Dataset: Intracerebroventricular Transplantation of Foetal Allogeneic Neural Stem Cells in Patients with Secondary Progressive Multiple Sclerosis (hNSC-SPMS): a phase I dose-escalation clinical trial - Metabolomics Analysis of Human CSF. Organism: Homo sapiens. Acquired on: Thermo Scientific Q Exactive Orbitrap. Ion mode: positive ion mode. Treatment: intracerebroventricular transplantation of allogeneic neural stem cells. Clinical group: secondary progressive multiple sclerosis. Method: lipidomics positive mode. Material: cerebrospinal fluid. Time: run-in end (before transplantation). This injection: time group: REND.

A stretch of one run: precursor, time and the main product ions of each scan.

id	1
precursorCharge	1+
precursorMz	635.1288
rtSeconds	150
Product m/z, Relative [%]
150.9133, 26.46
241.2711, 29.81
246.0238, 34.69
301.7644, 31.91
319.0099, 28.86
438.6687, 29.13
540.7732, 37.01
635.1337, 100.00

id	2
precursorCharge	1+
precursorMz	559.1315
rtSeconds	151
Product m/z, Relative [%]
171.1650, 35.42
196.2172, 37.79
200.1090, 33.91
252.2166, 41.55
546.0996, 41.92
559.1286, 100.00

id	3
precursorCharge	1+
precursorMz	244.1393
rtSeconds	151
Product m/z, Relative [%]
76.9167, 2.49
101.0093, 7.28
119.0191, 100.00
137.0296, 64.79
142.0349, 61.23
160.0456, 27.81
161.0430, 3.80
161.0660, 80.18
179.0765, 74.27
184.0820, 3.65
214.8149, 3.39

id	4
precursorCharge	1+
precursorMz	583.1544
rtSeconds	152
Product m/z, Relative [%]
73.0476, 18.87
91.0580, 100.00
185.0738, 4.15
257.2494, 4.25
273.8835, 4.03
418.9973, 4.98

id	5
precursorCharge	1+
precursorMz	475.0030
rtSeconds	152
Product m/z, Relative [%]
65.0294, 6.73
73.0476, 20.68
91.0579, 100.00
344.9753, 12.14
474.9986, 18.57

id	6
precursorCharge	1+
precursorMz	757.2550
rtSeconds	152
Product m/z, Relative [%]
57.0846, 38.09
59.0613, 100.00
84.0393, 33.20
146.0562, 42.55
237.9819, 47.31
740.0353, 44.87

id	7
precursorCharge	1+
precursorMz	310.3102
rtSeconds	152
Product m/z, Relative [%]
50.6436, 60.11
72.8013, 63.92
89.9232, 78.27
92.1611, 99.32
135.7749, 70.41
262.5028, 75.83
310.3087, 100.00

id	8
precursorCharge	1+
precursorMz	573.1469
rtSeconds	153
Product m/z, Relative [%]
65.5199, 44.31
66.8081, 45.41
75.3786, 47.68
76.4626, 44.51
127.9416, 49.02
147.3538, 57.81
154.6724, 48.80
215.5118, 48.00
288.1715, 56.30
573.1465, 100.00

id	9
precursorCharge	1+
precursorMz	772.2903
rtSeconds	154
Product m/z, Relative [%]
64.0232, 60.84
72.9033, 44.04
82.9715, 52.10
88.1128, 100.00
589.0642, 56.88

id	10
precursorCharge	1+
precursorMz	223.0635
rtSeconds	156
Product m/z, Relative [%]
72.9406, 6.13
176.9894, 8.92
207.0326, 15.16
213.1703, 8.47
223.0640, 100.00

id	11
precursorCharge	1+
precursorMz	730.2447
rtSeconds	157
Product m/z, Relative [%]
53.9188, 60.21
53.9861, 70.02
85.9383, 87.40
127.8270, 90.19
169.8981, 93.21
516.4978, 100.00
552.8829, 86.52
656.1096, 89.55

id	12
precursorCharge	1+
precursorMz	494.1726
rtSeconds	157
Product m/z, Relative [%]
65.5256, 79.88
70.0151, 73.54
73.5849, 88.38
74.2344, 88.33
76.4544, 80.08
87.3235, 83.40
87.5302, 79.74
98.4962, 93.90
104.8494, 92.09
109.7081, 81.93
135.6983, 100.00
170.9017, 91.31
191.4138, 88.82
215.5090, 91.31

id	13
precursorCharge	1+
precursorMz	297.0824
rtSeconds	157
Product m/z, Relative [%]
73.0478, 8.53
80.0529, 5.48
91.0580, 30.25
212.2714, 6.38
215.0138, 6.43
256.2631, 22.73
266.9987, 16.03
281.0513, 27.61
283.0298, 100.00

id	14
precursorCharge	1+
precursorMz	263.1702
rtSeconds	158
Product m/z, Relative [%]
101.0089, 9.50
104.9927, 6.38
119.0192, 100.00
137.0295, 74.27
161.0410, 13.20
161.0657, 93.99
167.9597, 4.35
179.0764, 69.53
203.1127, 4.66
254.2548, 4.79

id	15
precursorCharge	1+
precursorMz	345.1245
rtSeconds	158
Product m/z, Relative [%]
81.9091, 11.89
104.9927, 13.48
109.8625, 11.77
185.9513, 11.43
230.1511, 13.17
261.0305, 100.00

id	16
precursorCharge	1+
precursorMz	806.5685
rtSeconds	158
Product m/z, Relative [%]
58.0934, 24.08
62.6764, 27.37
65.0115, 27.47
66.7115, 29.66
87.2151, 23.35
91.2813, 28.59
184.0737, 100.00

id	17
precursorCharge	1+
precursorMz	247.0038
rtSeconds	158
Product m/z, Relative [%]
54.9681, 27.98
96.0359, 25.56
104.9928, 100.00
124.0872, 90.38
192.2257, 24.66
205.9878, 29.57

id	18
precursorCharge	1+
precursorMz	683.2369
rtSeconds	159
Product m/z, Relative [%]
59.0613, 100.00
212.8510, 8.89
296.7977, 10.63
563.7889, 10.33

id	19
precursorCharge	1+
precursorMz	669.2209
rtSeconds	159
Product m/z, Relative [%]
56.9898, 17.74
58.9701, 25.00
59.0612, 100.00
60.0574, 24.83
91.0581, 66.31
167.0556, 33.13
485.9989, 29.37
588.8600, 22.85
655.1176, 24.79

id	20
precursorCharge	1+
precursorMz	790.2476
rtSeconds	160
Product m/z, Relative [%]
57.5464, 69.63
70.9640, 79.49
79.3894, 79.88
516.8369, 100.00
695.2769, 99.22

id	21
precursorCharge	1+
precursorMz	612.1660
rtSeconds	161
Product m/z, Relative [%]
56.0437, 62.06
71.0143, 82.57
80.9797, 86.38
91.0579, 84.08
169.7980, 86.57
211.7851, 89.06
299.0633, 100.00
556.5248, 93.41

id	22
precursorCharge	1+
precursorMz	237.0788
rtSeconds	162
Product m/z, Relative [%]
57.0381, 18.13
60.9628, 19.14
119.9792, 20.81
220.9165, 21.24
223.0649, 21.11
237.0806, 100.00

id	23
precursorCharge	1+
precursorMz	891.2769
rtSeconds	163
Product m/z, Relative [%]
123.8833, 90.28
192.0413, 79.05
374.3982, 98.93
444.7074, 100.00

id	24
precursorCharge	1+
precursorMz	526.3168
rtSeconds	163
Product m/z, Relative [%]
73.0224, 67.48
135.0806, 100.00
148.8684, 60.69
220.8188, 71.68

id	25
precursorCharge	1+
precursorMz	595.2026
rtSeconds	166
Product m/z, Relative [%]
59.0612, 100.00
91.0576, 38.53
95.9618, 26.05
110.8699, 31.71
129.9075, 32.30
304.0451, 36.94
339.8363, 32.76

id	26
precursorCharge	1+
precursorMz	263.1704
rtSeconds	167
Product m/z, Relative [%]
76.0014, 3.71
101.0087, 5.93
118.0493, 4.21
119.0193, 92.97
137.0296, 68.95
138.9790, 4.15
161.0398, 19.82
161.0659, 100.00
179.0518, 10.69
179.0764, 91.26
203.1133, 5.72
208.0336, 3.63

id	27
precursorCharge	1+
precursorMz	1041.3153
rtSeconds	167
Product m/z, Relative [%]
319.8814, 100.00
402.1118, 81.93
607.6168, 98.14
620.0511, 76.86
867.3595, 95.95

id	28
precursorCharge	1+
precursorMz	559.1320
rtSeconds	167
Product m/z, Relative [%]
53.0512, 65.67
79.0989, 66.80
83.9090, 76.03
351.2830, 100.00
425.7974, 82.86
502.0280, 77.29
502.9856, 90.87

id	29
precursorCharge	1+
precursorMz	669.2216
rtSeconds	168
Product m/z, Relative [%]
59.0613, 100.00
87.0609, 25.24
89.0424, 24.69
92.0926, 25.17
104.9973, 23.34
115.1086, 23.40

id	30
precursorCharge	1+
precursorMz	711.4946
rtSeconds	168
Product m/z, Relative [%]
59.0613, 100.00
102.9750, 27.66
174.8902, 33.13
318.2523, 34.84
540.5034, 33.20
564.9653, 39.70
631.4326, 35.89

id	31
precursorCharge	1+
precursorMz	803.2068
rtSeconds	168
Product m/z, Relative [%]
56.0015, 42.90
59.0612, 100.00
248.2944, 60.79
279.2622, 57.96
458.6604, 76.86
782.0174, 69.63

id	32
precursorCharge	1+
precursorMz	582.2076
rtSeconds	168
Product m/z, Relative [%]
50.9864, 54.35
237.0795, 100.00
263.9437, 76.81
266.8617, 83.06
289.8434, 63.67
324.9202, 64.94

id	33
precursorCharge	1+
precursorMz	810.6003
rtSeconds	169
Product m/z, Relative [%]
66.1125, 54.25
82.7193, 43.38
120.2874, 49.56
123.6027, 47.00
184.0739, 100.00
211.3978, 50.24

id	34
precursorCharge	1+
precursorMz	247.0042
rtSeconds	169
Product m/z, Relative [%]
62.9887, 25.59
72.0318, 32.98
74.9147, 26.44
104.9928, 91.55
124.0871, 100.00
140.0042, 39.55
205.9889, 47.75

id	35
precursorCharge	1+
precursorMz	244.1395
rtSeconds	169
Product m/z, Relative [%]
82.9139, 2.21
101.0089, 6.63
119.0192, 100.00
124.0243, 2.90
137.0295, 66.31
142.0350, 64.36
160.0455, 30.93
161.0409, 7.29
161.0659, 79.69
179.0763, 74.61
184.0812, 3.76
202.0931, 2.95
208.9537, 2.30
230.1886, 2.31

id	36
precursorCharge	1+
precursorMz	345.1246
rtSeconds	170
Product m/z, Relative [%]
54.6684, 8.04
54.6781, 7.13
63.5148, 9.33
66.4436, 9.49
83.8934, 7.25
231.4674, 12.08
235.6161, 10.38
239.7155, 9.90
250.9327, 8.98
261.0300, 100.00

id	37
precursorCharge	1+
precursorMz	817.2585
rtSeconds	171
Product m/z, Relative [%]
103.0216, 73.93
116.2471, 82.23
151.5520, 78.56
299.6161, 82.47
343.6678, 88.13
367.4221, 100.00

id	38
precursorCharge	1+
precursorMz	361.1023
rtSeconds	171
Product m/z, Relative [%]
89.9164, 35.94
179.2077, 36.82
181.8485, 39.60
184.0182, 36.52
277.0074, 100.00

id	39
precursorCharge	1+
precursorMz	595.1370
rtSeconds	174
Product m/z, Relative [%]
59.0613, 76.32
91.0581, 100.00
167.0555, 66.80
366.2609, 30.64

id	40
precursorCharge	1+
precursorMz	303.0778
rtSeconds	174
Product m/z, Relative [%]
59.9513, 54.30
79.8794, 57.13
219.0202, 90.58
261.0304, 100.00

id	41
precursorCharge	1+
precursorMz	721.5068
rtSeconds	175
Product m/z, Relative [%]
59.0613, 100.00
228.1259, 16.76
403.9454, 17.58
554.7734, 18.69
683.4552, 18.24

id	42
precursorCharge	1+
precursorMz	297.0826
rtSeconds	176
Product m/z, Relative [%]
73.0476, 7.73
91.0581, 25.85
225.0432, 16.61
256.2623, 14.83
266.9992, 19.02
281.0521, 28.59
283.0303, 100.00

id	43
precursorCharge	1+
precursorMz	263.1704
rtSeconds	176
Product m/z, Relative [%]
60.9115, 2.50
63.0843, 2.38
101.0090, 5.23
119.0192, 96.88
137.0296, 64.65
161.0401, 14.40
161.0659, 100.00
179.0517, 7.06
179.0764, 93.46
203.1121, 5.34
221.1247, 2.53
240.2058, 2.50

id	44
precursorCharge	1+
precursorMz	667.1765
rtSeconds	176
Product m/z, Relative [%]
91.0580, 82.47
93.9395, 70.21
184.9346, 81.01
251.0087, 86.38
404.3629, 100.00
406.1007, 82.81

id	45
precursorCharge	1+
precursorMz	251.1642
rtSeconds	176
Product m/z, Relative [%]
75.0452, 13.17
82.0636, 14.86
85.8757, 11.87
88.0647, 13.71
135.0805, 44.04
149.0452, 22.85
167.0559, 100.00
209.1030, 18.82
242.0128, 14.58

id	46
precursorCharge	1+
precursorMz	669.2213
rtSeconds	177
Product m/z, Relative [%]
59.0613, 100.00
94.9721, 26.51
103.9218, 24.78
109.9765, 25.88
345.3868, 31.10
400.9839, 30.81
454.1776, 31.67

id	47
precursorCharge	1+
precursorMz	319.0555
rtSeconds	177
Product m/z, Relative [%]
58.7459, 68.99
59.4326, 66.50
67.0573, 73.78
75.7837, 70.61
76.1480, 69.53
78.7896, 73.44
96.1131, 94.82
119.1783, 75.44
201.6700, 100.00
204.1192, 89.79
209.4755, 80.13

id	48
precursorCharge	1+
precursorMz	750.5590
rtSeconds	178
Product m/z, Relative [%]
62.9547, 68.65
88.1128, 99.66
338.1894, 100.00
384.7684, 79.54

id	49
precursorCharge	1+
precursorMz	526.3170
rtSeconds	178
Product m/z, Relative [%]
58.9127, 37.38
88.9658, 50.88
135.0807, 100.00
251.1634, 50.88
335.2050, 44.07

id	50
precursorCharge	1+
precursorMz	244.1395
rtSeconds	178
Product m/z, Relative [%]
101.0092, 7.40
119.0192, 100.00
124.0246, 3.45
137.0295, 64.26
142.0349, 52.93
160.0453, 26.07
161.0415, 4.67
161.0659, 73.93
179.0523, 3.81
179.0763, 63.67
184.0822, 4.08
202.0921, 2.04
203.1118, 2.83

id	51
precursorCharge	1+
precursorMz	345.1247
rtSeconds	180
Product m/z, Relative [%]
70.8963, 4.41
243.0196, 6.35
261.0303, 100.00
285.2983, 5.96

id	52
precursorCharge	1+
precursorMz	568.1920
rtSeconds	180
Product m/z, Relative [%]
127.0052, 90.82
182.0410, 91.11
190.0960, 100.00
200.0272, 93.12
399.7224, 98.39
517.1576, 92.48

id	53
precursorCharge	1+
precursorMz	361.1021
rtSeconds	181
Product m/z, Relative [%]
56.2320, 17.47
67.8249, 19.64
69.3086, 18.64
74.8212, 21.00
79.3458, 19.06
84.6636, 19.69
148.1810, 23.84
252.6799, 21.75
258.9970, 47.88
261.3572, 19.04
277.0086, 100.00

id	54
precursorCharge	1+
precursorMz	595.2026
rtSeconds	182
Product m/z, Relative [%]
59.0611, 100.00
72.0529, 41.65
75.8840, 42.26
91.0581, 64.99
172.9982, 42.29
174.7840, 43.99

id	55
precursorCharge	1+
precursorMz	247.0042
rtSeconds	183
Product m/z, Relative [%]
79.0551, 22.57
104.9928, 83.98
119.0287, 26.76
121.0166, 34.20
121.9934, 48.32
124.0872, 71.34
140.0045, 83.74
145.0093, 51.66
164.0405, 34.55
182.0508, 63.57
205.9878, 100.00

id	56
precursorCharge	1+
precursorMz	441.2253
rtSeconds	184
Product m/z, Relative [%]
71.0635, 74.41
81.0215, 82.32
84.1021, 81.54
140.8212, 89.36
325.8164, 89.45
330.3549, 100.00
441.2294, 92.19

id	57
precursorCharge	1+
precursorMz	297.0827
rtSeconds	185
Product m/z, Relative [%]
77.0699, 8.04
90.0808, 8.62
91.0580, 21.26
119.0129, 8.91
225.0428, 16.96
256.2640, 30.00
266.9986, 20.37
281.0520, 30.81
283.0301, 100.00

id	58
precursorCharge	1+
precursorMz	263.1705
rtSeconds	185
Product m/z, Relative [%]
101.0091, 7.29
101.9501, 2.05
119.0192, 84.42
134.1517, 2.03
137.0296, 57.57
161.0403, 20.37
161.0658, 100.00
179.0526, 15.14
179.0762, 84.13
203.1133, 3.66
221.1233, 3.46

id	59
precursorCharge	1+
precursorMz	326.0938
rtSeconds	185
Product m/z, Relative [%]
70.9543, 11.36
78.0868, 10.70
140.8762, 10.32
147.9085, 12.62
157.9417, 11.91
261.0305, 100.00
315.7289, 13.88

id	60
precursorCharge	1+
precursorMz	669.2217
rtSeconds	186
Product m/z, Relative [%]
59.0613, 100.00
111.8601, 40.99
150.0887, 43.26
224.8251, 45.73
277.8732, 40.01

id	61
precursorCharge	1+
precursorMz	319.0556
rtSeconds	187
Product m/z, Relative [%]
53.0145, 69.19
56.3628, 71.78
66.6426, 76.03
127.5133, 84.42
192.5405, 97.85
244.3295, 100.00
285.5902, 72.85
294.7144, 82.32

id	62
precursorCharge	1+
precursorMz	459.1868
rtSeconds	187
Product m/z, Relative [%]
116.8830, 100.00
137.8298, 96.04
199.9994, 89.84
330.0635, 94.63
392.2060, 96.88

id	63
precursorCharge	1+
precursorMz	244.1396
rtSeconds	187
Product m/z, Relative [%]
101.0092, 6.89
119.0192, 100.00
124.0252, 2.85
137.0296, 66.31
142.0350, 61.72
160.0455, 41.16
161.0409, 8.03
161.0659, 85.30
179.0513, 5.83
179.0764, 81.79
184.0820, 5.13
202.0924, 2.47

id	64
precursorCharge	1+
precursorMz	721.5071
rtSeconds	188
Product m/z, Relative [%]
59.0612, 100.00
60.0740, 31.18
88.9937, 32.98
126.0898, 34.01
206.0090, 37.13
698.3568, 43.26

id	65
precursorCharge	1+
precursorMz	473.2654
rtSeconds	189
Product m/z, Relative [%]
52.8721, 54.69
59.0612, 100.00
87.5412, 57.28
142.0953, 74.51
156.5484, 62.11
173.7541, 69.29
194.7201, 75.83
204.8096, 71.29
211.4621, 70.31

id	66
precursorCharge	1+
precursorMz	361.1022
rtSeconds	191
Product m/z, Relative [%]
52.0364, 15.19
214.8230, 18.36
258.9984, 35.35
277.0086, 100.00
279.0459, 26.27
307.3650, 21.40

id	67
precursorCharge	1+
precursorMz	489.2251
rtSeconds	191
Product m/z, Relative [%]
53.0090, 72.31
57.2714, 79.20
68.6492, 80.47
80.4752, 81.20
142.6372, 85.45
489.2191, 100.00

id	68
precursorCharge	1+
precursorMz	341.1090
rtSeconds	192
Product m/z, Relative [%]
51.5159, 7.37
67.1438, 7.46
100.0763, 7.43
129.1819, 7.75
133.7804, 7.09
225.4706, 9.84
239.3349, 8.79
281.0519, 11.39
299.0612, 100.00

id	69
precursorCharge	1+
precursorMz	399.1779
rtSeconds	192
Product m/z, Relative [%]
119.8849, 48.19
119.9633, 45.70
161.2008, 52.05
180.7952, 63.09
253.1442, 52.05
399.1749, 100.00

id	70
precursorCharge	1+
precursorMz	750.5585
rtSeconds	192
Product m/z, Relative [%]
81.0560, 42.70
88.1126, 100.00
250.1497, 48.63
571.2934, 63.72

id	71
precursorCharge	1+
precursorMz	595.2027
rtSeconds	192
Product m/z, Relative [%]
50.5658, 64.89
51.6744, 64.06
52.7099, 62.40
63.8737, 67.82
73.7085, 81.10
88.7085, 73.24
114.9192, 83.98
206.0727, 77.29
275.5588, 86.96
316.5251, 100.00
380.1659, 82.08

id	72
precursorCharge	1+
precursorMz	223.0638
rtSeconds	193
Product m/z, Relative [%]
55.1358, 10.55
55.8548, 9.97
58.7720, 11.40
64.2831, 12.99
88.4375, 11.95
100.1083, 13.48
117.5589, 17.85
183.3470, 16.86
223.0630, 100.00

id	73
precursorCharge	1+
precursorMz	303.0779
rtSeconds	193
Product m/z, Relative [%]
68.3849, 50.15
77.3335, 54.25
115.6802, 52.78
122.0817, 62.70
144.6255, 53.42
160.5702, 61.67
196.7342, 56.10
201.3605, 54.35
234.2105, 73.63
261.0302, 100.00

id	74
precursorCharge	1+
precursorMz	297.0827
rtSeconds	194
Product m/z, Relative [%]
80.8812, 7.62
91.0579, 22.55
100.0489, 7.15
202.8155, 9.25
225.0427, 12.19
256.2637, 35.94
266.9988, 11.33
281.0517, 24.06
283.0307, 100.00

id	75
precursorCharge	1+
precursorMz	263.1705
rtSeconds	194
Product m/z, Relative [%]
101.0090, 7.72
104.9929, 2.77
119.0191, 98.54
137.0295, 64.94
143.0558, 2.54
155.9804, 2.20
160.0449, 2.82
161.0402, 21.07
161.0658, 100.00
179.0523, 17.63
179.0762, 90.28
203.1134, 5.70
221.1239, 3.22
244.2999, 2.19

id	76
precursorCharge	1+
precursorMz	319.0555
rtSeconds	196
Product m/z, Relative [%]
50.3915, 71.63
100.9118, 100.00
101.4605, 95.85
135.8143, 88.04
142.6165, 95.80
153.8694, 83.40
239.7056, 96.44
302.5793, 85.30

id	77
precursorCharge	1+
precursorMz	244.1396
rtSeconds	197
Product m/z, Relative [%]
82.9990, 2.32
101.0091, 7.77
119.0192, 100.00
137.0296, 61.82
142.0350, 67.14
143.0555, 2.91
160.0455, 35.13
161.0408, 11.05
161.0659, 88.28
179.0515, 7.60
179.0763, 82.23
184.0823, 4.66
202.0918, 4.28
226.1792, 2.59

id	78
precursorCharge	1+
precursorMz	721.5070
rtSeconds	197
Product m/z, Relative [%]
59.0612, 100.00
71.9385, 46.68
124.9136, 47.46
177.8047, 42.72

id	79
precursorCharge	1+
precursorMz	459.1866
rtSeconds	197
Product m/z, Relative [%]
172.8900, 39.26
184.0844, 31.96
230.8251, 29.66
353.6906, 30.35
399.1641, 100.00

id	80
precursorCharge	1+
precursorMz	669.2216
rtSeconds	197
Product m/z, Relative [%]
59.0614, 100.00
318.1841, 73.29
447.6826, 82.18
504.7136, 80.47

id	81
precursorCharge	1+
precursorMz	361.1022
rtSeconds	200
Product m/z, Relative [%]
134.9880, 18.03
219.9067, 16.60
220.1898, 16.63
228.2364, 16.25
258.9982, 27.64
277.0081, 100.00

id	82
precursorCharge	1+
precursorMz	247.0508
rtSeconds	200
Product m/z, Relative [%]
77.0129, 21.14
95.1318, 22.08
104.9928, 57.08
121.9941, 39.77
124.0872, 100.00
139.0268, 22.50
140.0044, 44.19
182.0254, 36.25
182.0509, 40.45
205.0041, 80.42
205.9878, 92.29

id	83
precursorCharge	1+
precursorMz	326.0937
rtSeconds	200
Product m/z, Relative [%]
53.9945, 22.27
73.9620, 20.58
102.9911, 21.34
124.8724, 23.93
148.0601, 22.49
257.0398, 25.63
261.0304, 100.00
285.2993, 35.79

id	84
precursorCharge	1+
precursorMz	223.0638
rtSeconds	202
Product m/z, Relative [%]
74.9806, 18.69
120.9788, 19.89
199.1454, 19.24
207.0334, 20.37
223.0643, 100.00

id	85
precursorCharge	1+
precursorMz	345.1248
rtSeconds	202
Product m/z, Relative [%]
81.0303, 6.02
153.9042, 6.13
220.7573, 5.95
261.0302, 100.00
285.2982, 10.38
303.0505, 6.54

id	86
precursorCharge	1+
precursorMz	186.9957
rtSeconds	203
Product m/z, Relative [%]
65.0134, 24.73
104.9928, 100.00
130.9903, 31.47
140.0043, 40.82
163.0208, 49.66
164.0157, 34.16
177.1771, 27.78

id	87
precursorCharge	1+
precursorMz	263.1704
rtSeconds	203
Product m/z, Relative [%]
101.0086, 6.62
104.9927, 2.75
119.0192, 95.12
119.9605, 2.87
137.0295, 67.77
137.9712, 2.24
160.0456, 3.35
161.0402, 37.23
161.0658, 100.00
179.0513, 20.97
179.0762, 80.96
192.8721, 2.58
203.1123, 5.41

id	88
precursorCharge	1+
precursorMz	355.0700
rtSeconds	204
Product m/z, Relative [%]
69.9590, 8.27
73.0475, 24.89
91.0579, 100.00
223.7396, 10.30
285.0099, 36.47
355.0705, 20.94

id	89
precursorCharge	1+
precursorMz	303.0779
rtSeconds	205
Product m/z, Relative [%]
51.4138, 67.09
56.1087, 66.21
58.4345, 69.04
82.2513, 69.78
130.3114, 72.71
134.4658, 100.00
274.9872, 77.25

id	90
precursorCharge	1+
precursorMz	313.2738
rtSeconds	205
Product m/z, Relative [%]
57.9957, 69.63
94.0250, 80.32
173.0478, 95.41
233.9373, 100.00
254.9758, 77.05
295.1944, 87.55

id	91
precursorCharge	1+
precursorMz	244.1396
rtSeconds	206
Product m/z, Relative [%]
70.0911, 2.20
101.0091, 10.21
119.0192, 100.00
137.0294, 59.57
142.0350, 56.45
143.0564, 2.86
160.0453, 31.52
161.0413, 10.23
161.0659, 81.10
179.0524, 5.80
179.0763, 70.95
184.0825, 4.65
221.1227, 3.22
